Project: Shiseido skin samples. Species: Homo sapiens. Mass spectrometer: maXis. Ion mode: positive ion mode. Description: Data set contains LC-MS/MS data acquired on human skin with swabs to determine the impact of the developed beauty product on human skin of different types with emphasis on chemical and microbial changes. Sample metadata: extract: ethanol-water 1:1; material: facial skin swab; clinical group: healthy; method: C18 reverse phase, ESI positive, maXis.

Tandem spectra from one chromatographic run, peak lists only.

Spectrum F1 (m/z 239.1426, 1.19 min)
mz 133.0911 intens 100
mz 203.0999 intens 97
mz 177.1081 intens 64
mz 151.1034 intens 63
mz 198.9520 intens 60
mz 195.1144 intens 55
mz 219.0740 intens 54
mz 236.8631 intens 54
mz 157.0819 intens 53
mz 230.9333 intens 52

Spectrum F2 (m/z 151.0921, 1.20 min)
mz 135.1037 intens 100
mz 113.9636 intens 36
mz 133.9650 intens 26
mz 128.0187 intens 21

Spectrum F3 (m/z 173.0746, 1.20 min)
mz 173.0771 intens 100
mz 132.0392 intens 11
mz 144.9637 intens 8
mz 154.0583 intens 8
mz 158.1159 intens 8
mz 156.9744 intens 8
mz 170.9480 intens 6
mz 109.1021 intens 6
mz 130.0369 intens 5
mz 142.9811 intens 5

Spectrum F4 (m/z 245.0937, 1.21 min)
mz 133.1028 intens 100
mz 133.0455 intens 92
mz 216.0278 intens 73
mz 183.1098 intens 55
mz 230.1129 intens 52
mz 121.0660 intens 46
mz 204.9802 intens 46
mz 141.0853 intens 29

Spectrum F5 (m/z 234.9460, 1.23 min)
mz 216.9416 intens 100
mz 206.9932 intens 80
mz 219.0511 intens 75
mz 192.0912 intens 62
mz 207.0571 intens 55
mz 209.9291 intens 55
mz 198.9339 intens 51
mz 191.0591 intens 39
mz 80.0020 intens 12

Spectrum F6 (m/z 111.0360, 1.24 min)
mz 97.0285 intens 100
mz 99.5113 intens 41
mz 100.0265 intens 31
mz 94.3609 intens 9

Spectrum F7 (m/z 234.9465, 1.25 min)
mz 171.0270 intens 100
mz 206.9999 intens 87
mz 207.0357 intens 76
mz 140.0542 intens 75
mz 166.0856 intens 75
mz 209.0608 intens 67

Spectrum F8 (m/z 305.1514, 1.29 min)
mz 305.1540 intens 100
mz 211.0614 intens 13
mz 289.9197 intens 9
mz 263.0785 intens 8
mz 281.0185 intens 7
mz 267.9066 intens 6
mz 245.0498 intens 5
mz 170.9638 intens 4
mz 257.1360 intens 4
mz 158.1179 intens 4

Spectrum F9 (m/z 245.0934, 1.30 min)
mz 173.9336 intens 100
mz 200.9322 intens 84
mz 183.1124 intens 62
mz 219.1012 intens 49
mz 188.0750 intens 47
mz 207.9678 intens 40
mz 229.8302 intens 37
mz 218.0617 intens 29

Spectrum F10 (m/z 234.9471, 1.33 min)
mz 234.9502 intens 100
mz 198.9297 intens 58
mz 219.0195 intens 38
mz 175.0427 intens 38
mz 168.8136 intens 37
mz 219.0650 intens 37
mz 195.9236 intens 33
mz 149.0100 intens 30
mz 225.0235 intens 21
mz 164.8988 intens 15

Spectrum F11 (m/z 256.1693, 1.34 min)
mz 239.1479 intens 100
mz 133.0857 intens 11
mz 240.1549 intens 11

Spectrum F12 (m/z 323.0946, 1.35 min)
mz 277.0938 intens 100
mz 295.1055 intens 35
mz 233.0678 intens 35
mz 321.1535 intens 21
mz 207.0520 intens 16
mz 251.0771 intens 14
mz 278.0989 intens 13
mz 313.1008 intens 10
mz 151.0362 intens 9
mz 189.0535 intens 9

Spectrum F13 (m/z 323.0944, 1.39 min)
mz 277.0947 intens 100
mz 295.1064 intens 16
mz 251.0821 intens 9
mz 207.0486 intens 8
mz 189.0416 intens 7
mz 277.1457 intens 7
mz 123.0796 intens 5

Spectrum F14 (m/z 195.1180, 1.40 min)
mz 176.9799 intens 100
mz 195.1167 intens 56
mz 148.0509 intens 37
mz 177.9618 intens 34
mz 177.0799 intens 24

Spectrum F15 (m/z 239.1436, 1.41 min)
mz 133.0851 intens 100
mz 89.0603 intens 40
mz 177.1109 intens 36
mz 151.0946 intens 13
mz 195.1223 intens 6
mz 90.0611 intens 5

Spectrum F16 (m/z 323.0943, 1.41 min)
mz 277.0935 intens 100
mz 251.0781 intens 21
mz 233.0687 intens 21
mz 295.1067 intens 17
mz 278.0963 intens 14
mz 189.0408 intens 8
mz 225.0612 intens 6
mz 207.0558 intens 4

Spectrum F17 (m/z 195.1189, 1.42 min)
mz 176.9795 intens 100
mz 107.0668 intens 45
mz 143.0376 intens 31
mz 129.0981 intens 25
mz 105.0694 intens 21
mz 166.9820 intens 21
mz 151.0961 intens 20
mz 177.0725 intens 20
mz 175.9667 intens 19
mz 108.0756 intens 15

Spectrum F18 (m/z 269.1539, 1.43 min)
mz 269.1579 intens 100
mz 101.0584 intens 28
mz 145.0855 intens 20
mz 234.9460 intens 10
mz 151.0979 intens 9
mz 177.1161 intens 9
mz 207.1225 intens 8
mz 157.0827 intens 8
mz 119.0717 intens 7
mz 133.0843 intens 5

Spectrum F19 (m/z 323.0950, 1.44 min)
mz 277.0929 intens 100
mz 295.1067 intens 30
mz 189.0401 intens 20
mz 233.0697 intens 12
mz 231.0508 intens 10
mz 251.0786 intens 9
mz 207.0505 intens 9
mz 279.0007 intens 7
mz 190.0495 intens 7
mz 278.1022 intens 7

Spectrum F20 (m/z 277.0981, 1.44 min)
mz 251.0838 intens 100
mz 248.9428 intens 50
mz 150.0047 intens 44
mz 170.9595 intens 41
mz 225.0677 intens 37
mz 251.2141 intens 35
mz 194.9026 intens 35
mz 260.9328 intens 31
mz 252.9759 intens 30
mz 233.0605 intens 27

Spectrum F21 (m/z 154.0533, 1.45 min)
mz 154.0567 intens 100
mz 132.0430 intens 52
mz 141.0498 intens 38
mz 106.9923 intens 14
mz 125.0077 intens 10
mz 117.9354 intens 7

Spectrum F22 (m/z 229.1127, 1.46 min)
mz 183.1107 intens 100
mz 118.0838 intens 36
mz 116.0650 intens 32
mz 184.1187 intens 29
mz 195.7805 intens 15
mz 199.1045 intens 15
mz 211.1035 intens 13
mz 203.0253 intens 12
mz 155.1161 intens 12
mz 119.0827 intens 11

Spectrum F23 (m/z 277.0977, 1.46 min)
mz 277.1011 intens 100
mz 252.9685 intens 16
mz 273.9689 intens 11
mz 257.9705 intens 10
mz 237.0658 intens 8
mz 207.0538 intens 8
mz 194.9059 intens 8
mz 269.9138 intens 8
mz 234.9539 intens 8
mz 183.0657 intens 7

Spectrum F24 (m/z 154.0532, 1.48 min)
mz 154.0547 intens 100
mz 132.0433 intens 23
mz 128.0406 intens 9
mz 113.9640 intens 6
mz 79.0527 intens 6
mz 141.0511 intens 6
mz 125.0022 intens 6
mz 136.1040 intens 5
mz 93.0254 intens 5
mz 132.1257 intens 1

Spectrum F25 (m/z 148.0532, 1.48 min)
mz 139.0508 intens 100
mz 148.0566 intens 34
mz 84.9635 intens 29
mz 130.0036 intens 15
mz 139.1511 intens 12
mz 139.1747 intens 6
mz 140.0596 intens 5

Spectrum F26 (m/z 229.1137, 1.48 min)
mz 183.1110 intens 100
mz 118.0853 intens 75
mz 116.0684 intens 31
mz 84.0431 intens 26
mz 211.1185 intens 16
mz 119.0878 intens 16
mz 227.0806 intens 13
mz 184.1154 intens 11

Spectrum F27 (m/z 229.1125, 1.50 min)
mz 183.1089 intens 100
mz 229.1129 intens 56
mz 116.0677 intens 51
mz 211.1088 intens 42
mz 86.0991 intens 33
mz 118.0885 intens 27
mz 162.0402 intens 24
mz 175.0637 intens 24
mz 184.1085 intens 16
mz 182.1187 intens 12

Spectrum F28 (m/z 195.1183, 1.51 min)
mz 195.1205 intens 100
mz 176.9814 intens 88
mz 89.0592 intens 57
mz 133.0862 intens 44
mz 158.9731 intens 43
mz 154.0649 intens 28
mz 98.9845 intens 24
mz 95.0490 intens 22
mz 179.0113 intens 22
mz 159.1224 intens 21

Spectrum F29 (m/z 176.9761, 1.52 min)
mz 176.9764 intens 100
mz 159.9693 intens 54
mz 156.0612 intens 28
mz 106.9649 intens 25
mz 95.0854 intens 23
mz 158.9674 intens 21
mz 131.9709 intens 18
mz 135.9474 intens 16
mz 146.9598 intens 16
mz 141.9599 intens 13

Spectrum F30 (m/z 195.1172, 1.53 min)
mz 195.1164 intens 100
mz 176.9805 intens 98
mz 158.9671 intens 40
mz 175.9726 intens 36
mz 179.0838 intens 33
mz 140.9588 intens 28
mz 160.9636 intens 15

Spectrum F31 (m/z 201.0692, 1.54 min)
mz 184.9685 intens 100
mz 164.9765 intens 69
mz 165.1257 intens 46
mz 159.9637 intens 28
mz 182.0807 intens 28
mz 120.9833 intens 18

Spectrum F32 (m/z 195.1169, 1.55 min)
mz 176.9817 intens 100
mz 195.1202 intens 60
mz 133.0870 intens 34
mz 158.9703 intens 25
mz 167.1043 intens 23
mz 154.0496 intens 23
mz 89.0611 intens 22
mz 151.0962 intens 20
mz 179.0857 intens 20
mz 108.0753 intens 20

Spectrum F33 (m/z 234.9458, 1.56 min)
mz 148.0564 intens 100
mz 199.0052 intens 53
mz 207.0522 intens 45
mz 208.0344 intens 36
mz 216.9439 intens 34
mz 198.9282 intens 32
mz 209.0263 intens 9

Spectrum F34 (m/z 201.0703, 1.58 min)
mz 201.0729 intens 100
mz 184.9654 intens 20
mz 165.9365 intens 20
mz 174.9820 intens 17
mz 165.9674 intens 15
mz 111.1153 intens 13
mz 193.0739 intens 12
mz 184.0931 intens 11
mz 158.9785 intens 11
mz 166.9635 intens 11

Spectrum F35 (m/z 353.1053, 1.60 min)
mz 307.1049 intens 100
mz 263.0765 intens 18
mz 308.1089 intens 11
mz 237.0693 intens 8
mz 353.1090 intens 7
mz 133.0852 intens 6
mz 298.9125 intens 6
mz 189.0459 intens 5
mz 289.0921 intens 5
mz 290.9032 intens 5

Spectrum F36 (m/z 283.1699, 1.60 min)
mz 263.1065 intens 100
mz 239.1436 intens 36
mz 193.0630 intens 25
mz 128.0741 intens 25
mz 167.9432 intens 22
mz 89.0604 intens 19
mz 105.0648 intens 18
mz 251.0900 intens 17
mz 208.1067 intens 16
mz 264.9144 intens 16

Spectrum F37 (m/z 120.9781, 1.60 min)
mz 84.9593 intens 100
mz 102.9699 intens 35
mz 102.0105 intens 16
mz 80.0164 intens 13

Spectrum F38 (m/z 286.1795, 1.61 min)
mz 269.1572 intens 100
mz 270.1568 intens 43
mz 283.9141 intens 22
mz 225.1275 intens 22
mz 267.8929 intens 22
mz 100.0930 intens 20
mz 93.0690 intens 18
mz 178.1037 intens 17
mz 264.9204 intens 17
mz 251.0842 intens 16

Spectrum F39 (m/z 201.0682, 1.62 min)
mz 201.0712 intens 100
mz 174.9669 intens 14
mz 157.1204 intens 13
mz 158.9561 intens 10
mz 181.0710 intens 9
mz 184.9613 intens 9
mz 191.9375 intens 8
mz 183.0985 intens 5

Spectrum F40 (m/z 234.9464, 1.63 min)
mz 234.9455 intens 100
mz 207.0546 intens 41
mz 216.0144 intens 34
mz 113.9685 intens 33
mz 202.0799 intens 24
mz 231.0450 intens 18

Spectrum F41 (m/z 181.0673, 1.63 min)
mz 177.9771 intens 100
mz 142.0594 intens 55
mz 159.9597 intens 33
mz 124.0495 intens 32
mz 131.9725 intens 32
mz 157.0643 intens 32
mz 116.0032 intens 31
mz 141.9536 intens 30
mz 139.1265 intens 26
mz 148.9781 intens 24

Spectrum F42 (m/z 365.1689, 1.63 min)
mz 305.8919 intens 100
mz 208.0560 intens 69
mz 304.9892 intens 68
mz 117.0947 intens 68
mz 328.8976 intens 65
mz 210.9849 intens 65
mz 312.8832 intens 62
mz 101.0932 intens 59
mz 282.9253 intens 50
mz 273.0835 intens 42

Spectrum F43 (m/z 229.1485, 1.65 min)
mz 112.1108 intens 100
mz 86.0980 intens 72
mz 208.1217 intens 23
mz 153.0105 intens 17

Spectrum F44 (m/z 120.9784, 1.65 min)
mz 84.9584 intens 100
mz 102.9678 intens 79
mz 120.9762 intens 29
mz 88.0232 intens 19
mz 102.0188 intens 14

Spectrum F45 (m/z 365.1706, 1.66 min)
mz 365.1748 intens 100
mz 316.9356 intens 24
mz 329.8705 intens 21
mz 316.9883 intens 19
mz 314.9234 intens 16
mz 321.1373 intens 16
mz 279.0989 intens 12
mz 349.0487 intens 12

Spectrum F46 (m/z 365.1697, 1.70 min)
mz 365.1724 intens 100
mz 333.8776 intens 11
mz 111.0744 intens 11
mz 278.0392 intens 11
mz 303.0026 intens 10
mz 338.2203 intens 8
mz 317.8731 intens 7
mz 201.0368 intens 7
mz 324.9550 intens 6
mz 278.0933 intens 6

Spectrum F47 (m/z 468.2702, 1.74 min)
mz 230.1351 intens 100
mz 229.1528 intens 47
mz 231.1679 intens 46
mz 433.3008 intens 34
mz 272.9319 intens 33
mz 239.1484 intens 31
mz 252.8723 intens 31
mz 350.8390 intens 27
mz 183.1236 intens 26
mz 330.9077 intens 26

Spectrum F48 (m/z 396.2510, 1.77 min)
mz 239.1540 intens 100
mz 158.1162 intens 60
mz 396.2532 intens 46
mz 223.9670 intens 28
mz 311.9077 intens 28
mz 327.4011 intens 25
mz 133.0849 intens 23
mz 345.1198 intens 22
mz 308.1105 intens 21
mz 254.8753 intens 20

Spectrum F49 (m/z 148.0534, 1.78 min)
mz 139.0493 intens 100
mz 148.0572 intens 50
mz 126.0430 intens 32
mz 117.0390 intens 14
mz 139.0923 intens 13
mz 134.0274 intens 12
mz 126.1052 intens 11
mz 139.1051 intens 10
mz 122.0305 intens 7
mz 139.1481 intens 4

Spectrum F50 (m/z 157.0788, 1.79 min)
mz 157.0822 intens 100
mz 115.9621 intens 19
mz 95.0879 intens 17
mz 116.1048 intens 6
mz 135.8222 intens 2

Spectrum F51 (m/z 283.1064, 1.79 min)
mz 263.1049 intens 100
mz 264.1075 intens 20
mz 239.1459 intens 20
mz 219.0799 intens 11
mz 175.0556 intens 10
mz 193.0634 intens 9
mz 195.0563 intens 9
mz 211.9615 intens 9
mz 262.0621 intens 9
mz 89.0607 intens 9

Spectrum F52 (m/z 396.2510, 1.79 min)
mz 158.1187 intens 100
mz 239.1483 intens 75
mz 95.0836 intens 53
mz 159.1197 intens 32
mz 351.1335 intens 24
mz 176.1150 intens 24
mz 375.2249 intens 23
mz 290.8705 intens 21
mz 373.8812 intens 17
mz 123.0774 intens 16

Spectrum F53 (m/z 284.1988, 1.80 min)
mz 263.1059 intens 100
mz 269.1614 intens 14
mz 133.0866 intens 12
mz 254.0894 intens 12
mz 239.1485 intens 9
mz 269.1896 intens 9
mz 107.0703 intens 9
mz 268.9336 intens 7
mz 221.8688 intens 7
mz 263.1737 intens 6

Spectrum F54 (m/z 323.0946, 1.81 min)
mz 277.0959 intens 100
mz 295.1062 intens 22
mz 278.0989 intens 18
mz 251.0796 intens 17
mz 233.0683 intens 14
mz 207.0518 intens 9

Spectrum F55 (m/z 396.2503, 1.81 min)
mz 158.1170 intens 100
mz 239.1449 intens 44
mz 396.2550 intens 33
mz 279.1254 intens 15
mz 351.1312 intens 15
mz 307.1029 intens 14
mz 159.1222 intens 14
mz 240.1502 intens 13
mz 89.0617 intens 11
mz 352.1393 intens 10

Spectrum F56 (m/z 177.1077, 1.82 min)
mz 89.0586 intens 100
mz 158.0003 intens 91
mz 124.9720 intens 60
mz 132.0434 intens 56
mz 113.9634 intens 54
mz 153.9605 intens 51
mz 112.9537 intens 47
mz 158.9652 intens 46
mz 97.9704 intens 45
mz 143.0078 intens 41

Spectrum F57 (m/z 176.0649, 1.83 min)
mz 132.0392 intens 100
mz 159.9663 intens 30
mz 159.0742 intens 29
mz 154.0618 intens 28
mz 158.9681 intens 24
mz 156.9734 intens 22
mz 158.0022 intens 21
mz 158.0422 intens 18
mz 169.0138 intens 16
mz 155.8310 intens 7

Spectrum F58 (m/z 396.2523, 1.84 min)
mz 351.1326 intens 100
mz 307.1027 intens 28
mz 195.1241 intens 18
mz 337.1374 intens 18
mz 298.9669 intens 16
mz 158.1151 intens 14
mz 239.1586 intens 14
mz 326.9136 intens 13
mz 95.0871 intens 12
mz 264.0645 intens 12

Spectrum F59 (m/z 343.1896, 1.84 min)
mz 295.9953 intens 100
mz 175.1245 intens 76
mz 327.1950 intens 67
mz 308.9102 intens 62
mz 89.0598 intens 62
mz 103.0718 intens 57
mz 326.1351 intens 57
mz 261.1315 intens 54
mz 221.0459 intens 53
mz 157.0838 intens 53

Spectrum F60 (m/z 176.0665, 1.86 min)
mz 176.0694 intens 100
mz 154.0574 intens 35
mz 132.0410 intens 8
mz 124.9993 intens 6
mz 130.0102 intens 4
mz 138.9601 intens 4
mz 116.9752 intens 4
mz 163.0285 intens 4
mz 100.9893 intens 3
mz 159.9706 intens 2
